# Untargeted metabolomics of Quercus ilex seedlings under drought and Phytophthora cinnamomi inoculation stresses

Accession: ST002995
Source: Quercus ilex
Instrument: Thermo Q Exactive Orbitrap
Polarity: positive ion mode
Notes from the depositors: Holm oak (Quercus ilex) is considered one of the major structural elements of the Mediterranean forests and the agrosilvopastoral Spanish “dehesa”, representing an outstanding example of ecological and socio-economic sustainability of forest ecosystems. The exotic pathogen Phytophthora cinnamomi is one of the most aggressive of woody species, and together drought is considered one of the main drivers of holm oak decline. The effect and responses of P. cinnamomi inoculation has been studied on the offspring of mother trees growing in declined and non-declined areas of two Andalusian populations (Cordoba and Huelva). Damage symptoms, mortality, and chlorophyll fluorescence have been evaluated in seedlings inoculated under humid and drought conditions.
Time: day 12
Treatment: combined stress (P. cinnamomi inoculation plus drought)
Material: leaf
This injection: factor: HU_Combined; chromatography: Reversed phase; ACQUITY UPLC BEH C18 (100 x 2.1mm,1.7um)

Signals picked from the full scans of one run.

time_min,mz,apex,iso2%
5.09,211.1299,5.4e6,-
5.09,233.0778,3.2e6,-
5.09,463.1936,2.6e6,-
5.09,326.1631,2.0e6,-
5.09,133.0645,1.5e6,-
5.09,137.1322,1.3e6,-
5.09,193.0856,7.3e6,-
5.09,165.0907,4.7e6,-
5.09,153.1271,2.3e6,-
5.09,227.1635,2.0e6,-
5.09,315.0704,1.7e6,-
5.10,441.1958,4.2e6,-
5.10,435.1277,2.7e6,-
5.10,171.1375,2.4e6,-
5.10,331.1282,2.4e6,-
5.10,523.1911,2.1e6,-
5.10,437.2138,2.6e6,-
5.10,263.0884,2.4e6,-
5.10,439.1567,2.2e6,-
5.10,434.2012,1.8e6,-
5.10,535.1412,1.7e6,-
5.11,404.2271,2.9e6,-
5.11,127.0751,6.8e6,-
5.11,129.0543,3.3e6,-
5.11,229.0468,2.4e6,-
5.11,258.1331,2.2e6,-
5.11,205.1068,1.8e6,-
5.11,103.0751,1.8e6,-
5.11,599.2669,1.5e6,-
5.12,403.1566,6.8e6,-
5.12,275.0433,6.5e6,-
5.12,131.0700,6.3e6,-
5.12,423.1853,4.5e6,-
5.12,236.1487,3.9e6,-
5.12,290.0078,1.9e6,-
5.12,173.0807,1.9e6,-
5.12,210.0644,1.6e6,-
5.13,219.1011,7.6e6,-
5.13,458.2223,5.8e6,-
5.13,335.1329,1.8e6,-
5.13,240.0749,1.7e6,-
5.13,485.1984,2.1e6,-
5.13,460.1781,1.5e6,-
5.14,557.1831,3.4e6,-
5.14,265.1066,2.8e6,-
5.14,387.1407,2.6e6,-
5.14,760.3010,1.6e6,-
5.14,475.1931,1.5e6,-
5.14,401.1588,1.1e7,-
5.14,765.2563,6.8e6,11
5.14,419.1693,5.2e6,-
5.14,267.1223,2.0e6,-
5.14,551.1862,1.6e6,-
5.14,603.2036,1.6e6,-
5.15,249.1117,1.3e7,-
5.15,575.2089,2.6e6,-
5.15,570.2534,1.5e6,-
5.15,405.1732,1.4e6,-
5.15,409.1825,1.0e7,3
5.15,197.0806,5.2e6,-
5.15,404.1544,4.2e6,-
5.15,369.1174,4.0e6,-
5.15,179.0699,4.0e6,-
5.15,105.0333,3.7e6,-
5.15,307.1147,1.7e6,-
5.16,355.1721,2.7e6,-
5.16,151.1115,1.1e7,-
5.16,109.1010,8.6e6,-
5.16,365.1337,6.3e6,4
5.16,134.9962,5.0e6,-
5.16,109.0646,3.9e6,-
5.16,131.0489,2.4e6,-
5.16,251.1250,1.9e6,-
5.16,376.2323,1.7e6,-
5.17,169.1220,6.4e6,-
5.17,163.0750,4.0e6,-
5.18,225.1093,6.2e6,-
5.18,267.1562,2.7e6,-
5.18,185.1169,1.8e6,-
5.18,529.1881,1.6e6,-
5.19,273.0752,4.8e6,-
5.19,307.1284,3.5e6,-
5.19,153.0178,1.7e6,-
5.19,227.1247,1.6e6,-
5.19,315.0705,4.1e6,-
5.19,607.2350,3.7e6,-
5.19,531.1463,2.6e6,-
5.19,491.1622,1.6e6,-
5.19,526.1911,1.3e6,-
5.19,457.2036,1.3e6,-
5.20,219.0987,1.0e7,-
5.20,417.1724,8.3e6,-
5.20,447.1465,2.2e6,-
5.20,375.1618,1.4e6,-
5.21,242.1746,6.1e6,-
5.21,412.2170,2.9e6,-
5.21,445.1096,1.5e6,-
5.22,411.1982,1.1e7,3
5.22,433.1672,5.5e6,-
5.22,191.1426,4.8e6,-
5.22,489.2308,1.4e6,-
5.22,423.1254,2.8e6,-
5.23,575.2088,1.1e7,7
5.23,570.2535,5.8e6,8
5.23,455.1990,2.3e6,-
5.23,202.1434,2.9e6,-
5.23,458.2223,2.2e6,-
5.23,507.1577,1.9e6,-
5.23,423.1854,1.7e6,-
5.24,483.1464,5.5e6,-
5.24,209.0805,4.3e6,-
5.24,639.0945,4.1e6,8
5.24,623.2299,3.7e6,-
5.24,441.1958,2.6e6,-
5.24,541.1881,2.1e6,-
5.24,551.1865,1.4e6,-
5.24,447.2217,1.3e6,-
5.24,211.0961,3.6e6,-
5.24,542.2057,2.5e6,-
5.24,465.2322,2.1e6,-
5.24,223.1326,2.0e6,-
5.25,477.1934,1.1e7,5
5.25,153.1271,9.2e6,-
5.25,169.1220,6.6e6,-
5.25,371.1669,4.1e6,-
5.25,445.2649,2.0e6,-
5.25,348.2011,1.8e6,-
5.25,197.0806,4.4e6,-
5.26,251.1272,4.5e6,-
5.26,612.3004,3.5e6,-
5.26,567.2422,2.7e6,-
5.26,395.1694,2.1e6,-
5.26,566.2346,1.8e6,-
5.26,237.1108,1.7e6,-
5.26,319.1115,1.4e6,-
5.26,317.1379,6.0e6,-
5.26,505.2034,2.3e6,-
5.26,369.1302,1.3e6,-
5.27,347.1483,6.3e6,-
5.27,182.1900,2.4e6,-
5.27,179.0699,2.4e6,-
5.27,399.1407,1.6e6,-
5.27,409.1825,3.1e6,-
5.28,431.1668,2.5e6,-
5.28,581.2195,1.6e6,-
5.29,223.0936,5.6e6,-
5.29,503.2089,4.1e6,-
5.29,275.0909,3.7e6,-
5.29,571.1987,2.0e6,-
5.29,215.1276,1.3e6,-
5.29,353.1564,4.6e6,-
5.29,487.1778,2.0e6,-
5.30,489.2300,2.1e6,-
5.30,95.0853,1.8e6,-
5.30,415.2083,1.1e7,4
5.30,179.1063,7.4e6,-
5.30,167.1064,6.4e6,-
5.30,611.4480,1.4e6,-
5.31,214.1433,2.0e6,-
5.31,172.9781,1.3e6,-
5.31,623.2300,1.9e6,-
5.32,223.0596,3.4e6,-
5.32,249.1456,2.9e6,-
5.32,451.1953,2.1e6,-
5.32,383.1306,1.6e6,-
5.32,406.1488,6.2e6,-
5.32,473.1775,3.7e6,-
5.32,331.1534,2.6e6,-
5.32,465.1719,1.4e6,-
5.32,245.0416,1.3e6,-
5.33,211.1300,7.2e6,11
5.33,171.1376,2.6e6,-
5.33,279.0536,1.7e6,-
5.33,177.0907,8.5e6,-
5.33,225.1481,7.9e6,-
5.33,212.1278,6.9e6,-
5.33,247.1300,4.1e6,-
5.33,457.0369,3.4e6,-
5.33,348.7721,3.4e6,-
5.33,195.1014,2.9e6,-
5.33,505.2032,2.3e6,17
5.33,359.7631,2.0e6,-
5.34,515.2089,6.4e6,-
5.34,142.1224,3.8e6,-
5.34,181.1219,2.9e6,-
5.34,455.1879,1.6e6,-
5.34,303.0130,9.4e6,-
5.35,542.2045,1.6e6,-
5.35,355.1721,6.2e6,-
5.35,369.1513,5.4e6,-
5.35,605.2194,3.6e6,-
5.35,211.1689,3.1e6,-
5.35,267.1223,2.8e6,-
5.35,364.1959,2.4e6,-
5.35,600.2640,1.9e6,-
5.35,457.2036,1.7e6,-
5.35,350.2167,1.3e6,-
5.36,267.1562,9.5e6,-
5.36,401.1565,4.7e6,-
5.36,129.0543,3.3e6,-
5.36,498.4004,3.1e6,-
5.36,183.1013,2.3e6,-
5.36,470.3694,1.8e6,-
5.37,203.1274,1.5e6,-
5.37,225.1092,4.9e6,-
5.37,527.1362,4.2e6,-
5.37,145.0856,2.2e6,-
5.37,335.1330,2.0e6,-
5.37,522.1809,1.6e6,-
5.38,473.1624,1.9e6,-
5.38,189.0879,1.7e6,-
5.39,503.2089,8.3e6,4
5.39,662.2220,7.2e6,10
5.39,433.2060,1.4e6,-
5.39,227.1636,5.7e6,-
5.39,431.1667,4.8e6,-
5.39,465.1718,3.0e6,-
5.39,425.1775,1.8e6,-
5.39,441.1724,1.5e6,-
5.40,501.1932,1.7e6,-
5.41,463.1777,8.9e6,-
5.41,412.2168,6.6e6,-
5.41,515.2088,9.6e6,-
5.41,109.1009,8.8e6,-
5.41,309.1006,7.2e6,-
5.41,163.1113,4.6e6,-
5.41,91.0539,2.5e6,-
5.41,341.1267,2.2e6,-
5.41,122.0723,2.0e6,-
5.41,475.2169,1.8e6,-
5.41,131.0852,1.7e6,-
5.42,270.2058,1.1e7,-
5.42,244.1216,1.1e7,-
5.42,151.0750,9.7e6,-
5.42,109.0645,9.6e6,-
5.42,121.1009,8.4e6,-
5.42,177.1270,7.8e6,-
5.42,171.1164,6.6e6,-
5.42,179.1426,6.2e6,-
5.42,133.1009,5.9e6,-
5.42,338.0804,4.5e6,-
5.42,356.1919,4.1e6,-
5.42,121.0645,3.8e6,-
5.42,263.1039,2.9e6,-
5.42,159.1165,2.8e6,-
5.42,108.0567,2.1e6,-
5.42,345.1067,2.0e6,-
5.42,293.1227,1.9e6,-
5.42,485.1620,1.6e6,-
5.42,468.2622,1.6e6,-
5.42,449.1773,8.7e6,-
5.42,584.4370,4.7e6,-
5.42,133.0645,4.7e6,-
5.42,589.2244,3.9e6,-
5.42,292.7221,3.7e6,-
5.42,93.0696,3.4e6,-
5.42,165.1270,3.1e6,-
5.42,145.1008,2.1e6,-
5.42,584.2689,2.1e6,-
5.42,327.0730,1.8e6,-
5.42,493.2269,1.3e6,-
5.43,211.1299,1.7e6,-
5.43,507.2214,1.4e6,-
5.43,115.0751,1.3e6,-
5.43,309.1302,2.8e6,-
5.43,529.2037,2.6e6,-
5.43,379.1744,1.6e6,-
5.44,175.1478,8.8e6,-
5.44,193.1584,8.6e6,-
5.44,251.1612,6.5e6,-
5.44,163.1477,2.4e6,-
5.44,211.1688,2.3e6,-
5.44,489.2301,1.7e6,-
5.44,467.1515,2.9e6,-
5.44,563.2299,2.6e6,-
5.44,396.2009,1.4e6,-
5.45,249.1456,1.1e7,-
5.45,331.1533,3.1e6,-
5.45,545.1619,3.1e6,-
5.45,559.2141,4.9e6,-
5.45,207.1011,1.7e6,-
5.46,447.1617,3.9e6,-
5.46,554.2587,3.4e6,-
5.46,348.2011,3.0e6,-
5.46,267.1222,2.2e6,-
5.47,193.0857,8.5e6,-
5.47,209.1144,4.4e6,-
5.47,187.1325,2.5e6,-
5.47,161.0594,1.8e6,-
5.47,363.1431,5.4e6,-
5.47,547.1778,5.1e6,6
5.47,475.1776,1.8e6,-
5.47,495.1828,1.6e6,-
5.48,279.1198,1.7e6,-
5.48,162.0910,1.4e6,-
5.48,542.2224,1.3e6,-
5.48,147.0437,4.3e6,-
5.48,575.1725,3.0e6,-
5.48,173.1322,1.7e6,-
5.48,539.1725,1.4e6,-
5.49,433.2060,2.0e6,-
5.50,211.0962,1.1e7,-
5.50,233.0780,4.1e6,-
5.50,311.1484,3.9e6,-
5.50,545.1981,1.8e6,-
5.50,383.1305,1.4e6,-
5.51,361.1639,8.6e6,3
5.51,487.0838,6.8e6,5
5.51,263.1274,4.2e6,-
5.51,443.1902,4.0e6,-
5.51,303.0493,3.7e6,-
5.51,465.1723,2.8e6,-
5.51,570.2538,1.5e6,-
5.51,233.1168,1.3e6,-
5.51,575.2091,4.1e6,-
5.51,389.1776,3.4e6,-
5.51,205.1431,1.7e6,-
5.51,174.1485,1.3e6,-
5.52,524.2482,3.4e6,-
5.52,397.1638,2.2e6,-
5.52,529.2036,6.6e6,-
5.52,549.1933,2.2e6,-
5.52,289.0702,1.8e6,-
5.52,507.2215,1.7e6,-
5.53,371.1670,3.2e6,-
5.53,545.1619,2.6e6,-
5.53,402.1835,2.2e6,-
5.53,270.2059,1.5e6,-
5.55,477.1933,1.3e7,3
5.55,571.1987,6.2e6,-
5.55,211.1298,2.5e6,-
5.55,579.2196,1.5e6,-
5.55,597.2296,5.4e6,8
5.55,449.0706,2.1e6,-
5.56,151.1114,8.9e6,-
5.56,475.3021,6.7e6,6
5.56,175.1477,3.9e6,-
5.56,155.1063,2.5e6,-
5.56,601.1176,2.4e6,-
5.56,387.2006,2.1e6,-
5.56,376.2322,1.6e6,-
5.56,109.1010,1.2e7,-
5.56,272.2215,1.0e7,-
5.56,121.1009,9.4e6,-
5.56,173.1321,8.8e6,-
5.56,348.2010,8.0e6,-
5.56,453.3202,6.9e6,-
5.56,123.0801,6.7e6,-
5.56,149.1322,5.9e6,-
5.56,121.0645,5.4e6,-
5.56,227.1636,4.6e6,-
5.56,135.0801,4.0e6,-
5.56,153.0907,3.8e6,-
5.56,183.1376,2.9e6,-
5.56,311.1162,2.3e6,-
5.56,107.0489,2.2e6,-
5.56,131.0853,2.0e6,-
5.57,461.1620,4.7e6,-
5.57,533.2194,3.8e6,-
5.57,95.0853,2.1e6,-
5.57,125.0958,1.4e6,-
5.57,105.0697,2.1e6,-
5.57,543.1828,1.9e6,-
5.58,521.2006,5.7e6,-
5.58,619.2560,2.9e6,-
5.58,602.3008,2.2e6,-
5.58,501.1933,1.9e6,-
5.58,597.2737,1.3e6,-
5.58,487.0838,1.1e7,-
5.58,303.0493,9.2e6,-
5.58,585.2742,7.7e6,7
5.58,139.1114,3.0e6,-
5.58,200.1430,2.0e6,-
5.58,301.0338,1.8e6,-
5.58,253.1404,1.7e6,-
5.59,255.0899,5.1e6,-
5.59,93.0697,3.4e6,-
5.59,411.1982,1.9e6,-
5.59,167.1427,1.7e6,-
5.59,312.1139,1.5e6,-
5.59,487.2140,1.1e7,-
5.59,369.1513,5.5e6,-
5.59,303.0130,4.8e6,-
5.59,153.1271,4.4e6,-
5.59,545.1620,2.0e6,-
5.59,569.2560,1.7e6,-
5.59,609.2298,1.7e6,-
5.60,137.0594,3.9e6,-
5.60,179.1064,1.5e6,-
5.61,171.1376,2.5e6,-
5.61,211.1687,2.2e6,-
5.61,601.2091,1.2e7,7
5.61,317.1015,1.7e6,-
5.61,226.1196,1.6e6,-
5.62,219.1012,1.1e7,-
5.62,209.1170,1.1e7,-
5.62,167.0699,9.5e6,-
5.62,227.1273,9.2e6,-
5.62,133.1009,7.1e6,-
5.62,525.1569,3.0e6,-
